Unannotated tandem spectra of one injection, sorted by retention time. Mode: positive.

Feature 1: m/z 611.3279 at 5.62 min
mass = 611.3281; i = 1000
mass = 423.2156; i = 179
mass = 437.2316; i = 96
mass = 609.3552; i = 72
mass = 211.1029; i = 63
mass = 609.4186; i = 62
mass = 424.2193; i = 45
mass = 608.4111; i = 41
mass = 227.1374; i = 34
mass = 608.3568; i = 33
mass = 197.0870; i = 25
mass = 438.2399; i = 24
mass = 148.0105; i = 20
mass = 125.1012; i = 19

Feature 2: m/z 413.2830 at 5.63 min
mass = 413.2834; i = 1000
mass = 215.1891; i = 16
mass = 107.0897; i = 14
mass = 147.1234; i = 14
mass = 255.2229; i = 13
mass = 411.2346; i = 12
mass = 411.2828; i = 12
mass = 95.0889; i = 12
mass = 145.1074; i = 11
mass = 119.0905; i = 11
mass = 401.7700; i = 9
mass = 159.1230; i = 9
mass = 355.2758; i = 9
mass = 133.1072; i = 9

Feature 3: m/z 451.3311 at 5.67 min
mass = 325.2658; i = 1000
mass = 371.2731; i = 848
mass = 413.2832; i = 464
mass = 353.2624; i = 392
mass = 147.1232; i = 310
mass = 309.2719; i = 220
mass = 372.2752; i = 214
mass = 355.2783; i = 199
mass = 326.2696; i = 184
mass = 145.1075; i = 180
mass = 449.3022; i = 177
mass = 335.2505; i = 130
mass = 449.2745; i = 123
mass = 307.2558; i = 122

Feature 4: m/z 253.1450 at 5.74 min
mass = 223.1272; i = 1000
mass = 232.1326; i = 564
mass = 233.0800; i = 495
mass = 204.1178; i = 375
mass = 214.1226; i = 320
mass = 201.1310; i = 244
mass = 119.0904; i = 223
mass = 147.1236; i = 214
mass = 210.1358; i = 212
mass = 215.0679; i = 200
mass = 121.1049; i = 191
mass = 213.1239; i = 187
mass = 159.1224; i = 186
mass = 161.1389; i = 183

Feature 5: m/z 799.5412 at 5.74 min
mass = 411.2673; i = 1000
mass = 412.2710; i = 264
mass = 437.2118; i = 133
mass = 438.2152; i = 46
mass = 413.2776; i = 40
mass = 797.3479; i = 24
mass = 429.2753; i = 22
mass = 797.4601; i = 14
mass = 371.2753; i = 12
mass = 426.2754; i = 10

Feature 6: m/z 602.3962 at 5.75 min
mass = 227.1370; i = 1000
mass = 415.2484; i = 756
mass = 397.2378; i = 573
mass = 189.1214; i = 475
mass = 162.0625; i = 473
mass = 599.3824; i = 360
mass = 208.0695; i = 344
mass = 171.1098; i = 334
mass = 190.0580; i = 277
mass = 365.1509; i = 276
mass = 585.3464; i = 269
mass = 125.1018; i = 265
mass = 356.2827; i = 261
mass = 567.3423; i = 253

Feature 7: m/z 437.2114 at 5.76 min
mass = 437.2113; i = 1000
mass = 435.2886; i = 264
mass = 107.0899; i = 32
mass = 121.1050; i = 25
mass = 375.2669; i = 23
mass = 135.0496; i = 19
mass = 434.2824; i = 19
mass = 173.0654; i = 17
mass = 119.0921; i = 16
mass = 371.2271; i = 15
mass = 303.1351; i = 15
mass = 353.2198; i = 14
mass = 147.1219; i = 14
mass = 159.1255; i = 13

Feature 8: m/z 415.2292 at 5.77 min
mass = 119.0904; i = 1000
mass = 413.3036; i = 349
mass = 135.0495; i = 295
mass = 135.0861; i = 192
mass = 120.0934; i = 109
mass = 107.0894; i = 80
mass = 173.0670; i = 69
mass = 353.2167; i = 60
mass = 371.2271; i = 55
mass = 412.2679; i = 53
mass = 136.0529; i = 40
mass = 159.1235; i = 35
mass = 91.0603; i = 35
mass = 109.1045; i = 34

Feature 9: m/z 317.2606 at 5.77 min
mass = 149.0658; i = 1000
mass = 105.0380; i = 452
mass = 221.1274; i = 245
mass = 109.0692; i = 194
mass = 97.0688; i = 130
mass = 247.1450; i = 117
mass = 95.0888; i = 110
mass = 107.0910; i = 102
mass = 81.0738; i = 99
mass = 150.0699; i = 97
mass = 235.1447; i = 93
mass = 282.0395; i = 89
mass = 203.1147; i = 88
mass = 229.1333; i = 82

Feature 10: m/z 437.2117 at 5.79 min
mass = 437.2122; i = 1000
mass = 435.2895; i = 205
mass = 303.1325; i = 24
mass = 119.0908; i = 23
mass = 135.0517; i = 20
mass = 133.1065; i = 18
mass = 371.2266; i = 17
mass = 194.0891; i = 15
mass = 135.0858; i = 15
mass = 434.2791; i = 14
mass = 107.0890; i = 13
mass = 245.1759; i = 13
mass = 173.0680; i = 13
mass = 93.0729; i = 11

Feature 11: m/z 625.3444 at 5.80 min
mass = 625.3453; i = 1000
mass = 622.0542; i = 706
mass = 437.2330; i = 272
mass = 623.0576; i = 189
mass = 211.1038; i = 97
mass = 540.0289; i = 79
mass = 438.2361; i = 74
mass = 227.1388; i = 39
mass = 558.0397; i = 33
mass = 478.0079; i = 32
mass = 623.3711; i = 27
mass = 415.2497; i = 24
mass = 476.0100; i = 22
mass = 189.1203; i = 19

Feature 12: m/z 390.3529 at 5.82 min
mass = 390.3529; i = 1000
mass = 298.2869; i = 654
mass = 91.0572; i = 422
mass = 299.2889; i = 168
mass = 95.0896; i = 78
mass = 109.1055; i = 64
mass = 353.2132; i = 58
mass = 147.1220; i = 57
mass = 114.0960; i = 56
mass = 159.1228; i = 54
mass = 388.2963; i = 54
mass = 133.1069; i = 50
mass = 371.2245; i = 45
mass = 107.0907; i = 41

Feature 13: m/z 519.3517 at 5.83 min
mass = 519.3502; i = 1000
mass = 517.3677; i = 764
mass = 517.3384; i = 702
mass = 516.3594; i = 115
mass = 516.3905; i = 102
mass = 279.1704; i = 64
mass = 263.1720; i = 61
mass = 471.2970; i = 54
mass = 501.3405; i = 43
mass = 261.1569; i = 42
mass = 503.3599; i = 39
mass = 499.3330; i = 37
mass = 133.1067; i = 34
mass = 281.1847; i = 30

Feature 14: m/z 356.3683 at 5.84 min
mass = 356.3680; i = 1000
mass = 216.2050; i = 105
mass = 186.2299; i = 84
mass = 187.2326; i = 16
mass = 105.0386; i = 15
mass = 107.0904; i = 14
mass = 198.1937; i = 13
mass = 133.1052; i = 13
mass = 147.1230; i = 13
mass = 217.2086; i = 12
mass = 109.1052; i = 12
mass = 161.1387; i = 11
mass = 135.1211; i = 10
mass = 163.0839; i = 10

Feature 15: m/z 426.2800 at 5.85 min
mass = 285.2556; i = 1000
mass = 286.2587; i = 218
mass = 341.1483; i = 113
mass = 254.2583; i = 98
mass = 147.1230; i = 82
mass = 109.1073; i = 79
mass = 131.0911; i = 73
mass = 105.0743; i = 72
mass = 95.0898; i = 69
mass = 107.0891; i = 68
mass = 149.1028; i = 67
mass = 81.0742; i = 64
mass = 133.1084; i = 59
mass = 423.2857; i = 57

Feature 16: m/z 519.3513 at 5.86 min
mass = 519.3515; i = 1000
mass = 517.3693; i = 846
mass = 516.3795; i = 86
mass = 449.2765; i = 76
mass = 263.1741; i = 67
mass = 261.1562; i = 47
mass = 501.3394; i = 43
mass = 499.3307; i = 40
mass = 471.2999; i = 37
mass = 133.1075; i = 37
mass = 279.1711; i = 33
mass = 141.0714; i = 32
mass = 131.0899; i = 30
mass = 149.1385; i = 30

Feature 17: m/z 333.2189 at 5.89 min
mass = 149.0665; i = 1000
mass = 333.2186; i = 385
mass = 331.2059; i = 269
mass = 105.0384; i = 266
mass = 95.0893; i = 126
mass = 247.0975; i = 111
mass = 119.0895; i = 78
mass = 109.1042; i = 72
mass = 91.0580; i = 69
mass = 121.1051; i = 69
mass = 331.1613; i = 68
mass = 129.0748; i = 65
mass = 285.1191; i = 64
mass = 189.0534; i = 62

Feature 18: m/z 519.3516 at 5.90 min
mass = 519.3532; i = 1000
mass = 517.3745; i = 976
mass = 517.4025; i = 968
mass = 487.3952; i = 95
mass = 516.3637; i = 88
mass = 449.2751; i = 66
mass = 123.0611; i = 59
mass = 141.0726; i = 53
mass = 261.1569; i = 50
mass = 501.3334; i = 48
mass = 263.1754; i = 44
mass = 281.1861; i = 38
mass = 459.3382; i = 35
mass = 499.3296; i = 34

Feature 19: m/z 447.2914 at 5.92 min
mass = 445.3236; i = 1000
mass = 447.2909; i = 542
mass = 445.2798; i = 241
mass = 133.1077; i = 94
mass = 107.0907; i = 76
mass = 95.0889; i = 74
mass = 145.1073; i = 69
mass = 161.1377; i = 67
mass = 135.1219; i = 66
mass = 119.0891; i = 61
mass = 157.1078; i = 60
mass = 121.1052; i = 53
mass = 132.0179; i = 50
mass = 153.1058; i = 45

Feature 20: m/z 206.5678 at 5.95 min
mass = 197.0228; i = 1000
mass = 105.0393; i = 945
mass = 179.0108; i = 567
mass = 160.9993; i = 236
mass = 95.0540; i = 209
mass = 77.0425; i = 136
mass = 117.0057; i = 83
mass = 106.0455; i = 69
mass = 180.0166; i = 67
mass = 56.9689; i = 65
mass = 198.0275; i = 51
mass = 96.0576; i = 40
mass = 181.0164; i = 35
mass = 199.0255; i = 30

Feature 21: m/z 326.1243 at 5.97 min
mass = 149.0673; i = 1000
mass = 105.0391; i = 797
mass = 199.0553; i = 150
mass = 225.0723; i = 103
mass = 150.0705; i = 102
mass = 106.0429; i = 62
mass = 181.0440; i = 61
mass = 303.0862; i = 52
mass = 207.0627; i = 40
mass = 95.0540; i = 37
mass = 200.0554; i = 30
mass = 269.0987; i = 21
mass = 77.0432; i = 16
mass = 133.1062; i = 16

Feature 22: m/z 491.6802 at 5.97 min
mass = 334.1136; i = 1000
mass = 149.0673; i = 652
mass = 105.0387; i = 423
mass = 475.1301; i = 330
mass = 371.0991; i = 146
mass = 335.1162; i = 137
mass = 215.0338; i = 114
mass = 476.1336; i = 98
mass = 285.0791; i = 96
mass = 389.1103; i = 96
mass = 197.0222; i = 78
mass = 267.0679; i = 72
mass = 150.0708; i = 72
mass = 179.0112; i = 50

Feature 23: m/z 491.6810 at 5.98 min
mass = 334.1140; i = 1000
mass = 149.0675; i = 654
mass = 105.0389; i = 440
mass = 475.1304; i = 331
mass = 371.0993; i = 145
mass = 335.1169; i = 141
mass = 215.0341; i = 112
mass = 389.1110; i = 98
mass = 476.1340; i = 97
mass = 285.0793; i = 93
mass = 197.0226; i = 79
mass = 267.0679; i = 75
mass = 150.0709; i = 74
mass = 179.0111; i = 49

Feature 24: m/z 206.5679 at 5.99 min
mass = 197.0234; i = 1000
mass = 105.0397; i = 934
mass = 179.0109; i = 550
mass = 160.9991; i = 240
mass = 95.0544; i = 239
mass = 77.0437; i = 154
mass = 117.0047; i = 72
mass = 198.0280; i = 56
mass = 149.1055; i = 42
mass = 184.0119; i = 38
mass = 166.0037; i = 37
mass = 106.0402; i = 34
mass = 180.0119; i = 29
mass = 183.0035; i = 28

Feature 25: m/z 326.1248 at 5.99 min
mass = 149.0675; i = 1000
mass = 105.0390; i = 778
mass = 199.0552; i = 159
mass = 150.0710; i = 99
mass = 225.0737; i = 99
mass = 181.0449; i = 61
mass = 303.0882; i = 59
mass = 106.0423; i = 56
mass = 207.0619; i = 44
mass = 200.0586; i = 43
mass = 95.0548; i = 35
mass = 77.0427; i = 27
mass = 226.0758; i = 24
mass = 269.0972; i = 23

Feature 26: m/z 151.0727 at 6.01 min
mass = 105.0407; i = 1000
mass = 95.0539; i = 326
mass = 77.0426; i = 260
mass = 149.0679; i = 170
mass = 106.0433; i = 134
mass = 96.0573; i = 24
mass = 78.0456; i = 23
mass = 107.0464; i = 10

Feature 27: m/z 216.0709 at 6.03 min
mass = 197.0225; i = 1000
mass = 105.0391; i = 902
mass = 179.0105; i = 621
mass = 160.9988; i = 278
mass = 95.0541; i = 128
mass = 77.0425; i = 88
mass = 117.0066; i = 72
mass = 106.0426; i = 60
mass = 198.0265; i = 41
mass = 56.9676; i = 27
mass = 180.0129; i = 23
mass = 184.0154; i = 22
mass = 166.0058; i = 16
mass = 202.0251; i = 15

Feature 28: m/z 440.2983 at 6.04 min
mass = 299.2728; i = 1000
mass = 300.2755; i = 232
mass = 149.0661; i = 133
mass = 268.2780; i = 124
mass = 215.0348; i = 90
mass = 373.2446; i = 79
mass = 399.0946; i = 74
mass = 105.0392; i = 63
mass = 197.0231; i = 63
mass = 155.0192; i = 57
mass = 417.1049; i = 52
mass = 285.0788; i = 52
mass = 243.2440; i = 44
mass = 267.0673; i = 40

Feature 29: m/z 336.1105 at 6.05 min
mass = 105.0385; i = 1000
mass = 149.0676; i = 781
mass = 215.0334; i = 603
mass = 197.0221; i = 480
mass = 179.0103; i = 214
mass = 150.0702; i = 114
mass = 160.9994; i = 88
mass = 285.0784; i = 88
mass = 267.0683; i = 81
mass = 106.0421; i = 75
mass = 95.0541; i = 74
mass = 216.0359; i = 45
mass = 233.0457; i = 41
mass = 77.0424; i = 31

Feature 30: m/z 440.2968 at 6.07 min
mass = 299.2729; i = 1000
mass = 300.2751; i = 250
mass = 373.2436; i = 199
mass = 268.2756; i = 146
mass = 355.2321; i = 69
mass = 391.2560; i = 60
mass = 155.0167; i = 57
mass = 95.0889; i = 37
mass = 269.2800; i = 33
mass = 109.1058; i = 33
mass = 133.1068; i = 32
mass = 149.0672; i = 32
mass = 97.1047; i = 31
mass = 173.0278; i = 30

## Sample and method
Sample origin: Homo sapiens
MS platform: impact
Run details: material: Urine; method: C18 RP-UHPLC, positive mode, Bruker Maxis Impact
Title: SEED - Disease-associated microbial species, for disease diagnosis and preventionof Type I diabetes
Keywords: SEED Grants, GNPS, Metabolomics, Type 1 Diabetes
